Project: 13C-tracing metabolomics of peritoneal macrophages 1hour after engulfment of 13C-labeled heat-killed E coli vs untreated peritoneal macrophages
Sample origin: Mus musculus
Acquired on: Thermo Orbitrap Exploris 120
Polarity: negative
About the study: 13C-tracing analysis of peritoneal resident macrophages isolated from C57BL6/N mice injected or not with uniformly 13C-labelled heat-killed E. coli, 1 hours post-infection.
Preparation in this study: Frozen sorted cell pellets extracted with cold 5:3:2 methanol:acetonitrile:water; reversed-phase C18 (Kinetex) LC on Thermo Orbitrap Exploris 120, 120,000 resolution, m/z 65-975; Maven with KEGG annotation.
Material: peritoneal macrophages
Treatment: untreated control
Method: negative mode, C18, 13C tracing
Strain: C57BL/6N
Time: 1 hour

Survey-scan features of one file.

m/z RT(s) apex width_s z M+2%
457.317 165 1.5e5 1 - -
72.993 165 1.4e5 4 - -
590.339 165 1.1e5 3 - -
301.166 165 9.4e4 2 - -
411.348 166 9.5e5 2 1 -
313.238 166 1.7e5 8 - -
317.161 166 1.6e5 24 - -
115.004 166 1.4e5 9 - -
431.318 166 1.2e5 3 - -
804.612 166 1.3e5 6 - -
839.563 166 1.2e5 6 - -
868.607 166 1.2e5 8 - -
115.076 166 9.4e4 2 - -
367.269 166 2.5e5 9 - -
215.129 166 1.3e5 5 - -
369.267 166 1.1e5 2 - -
365.249 166 1.1e5 3 - -
451.291 166 1.1e5 3 - -
116.035 166 9.4e4 2 - -
446.242 166 8.3e4 4 - -
169.087 167 1.9e5 26 - -
690.499 167 1.4e5 2 - -
595.371 167 1.4e5 2 - -
809.516 167 1.3e5 3 - -
325.167 167 1.2e5 4 - -
294.183 167 1.2e5 6 - -
832.513 167 1.1e5 4 - -
152.002 167 9.5e4 3 - -
299.259 167 7.8e5 2 - -
501.398 167 2.3e5 11 - -
864.574 167 1.0e5 3 - -
283.155 167 9.2e4 2 - -
785.534 167 8.7e4 2 - -
367.358 167 3.2e5 9 - -
213.113 167 1.3e5 8 - -
443.260 167 1.1e5 6 - -
283.119 167 1.1e5 2 - -
349.275 167 1.8e5 2 - -
329.249 168 2.1e5 1 - -
185.075 168 1.0e5 2 - -
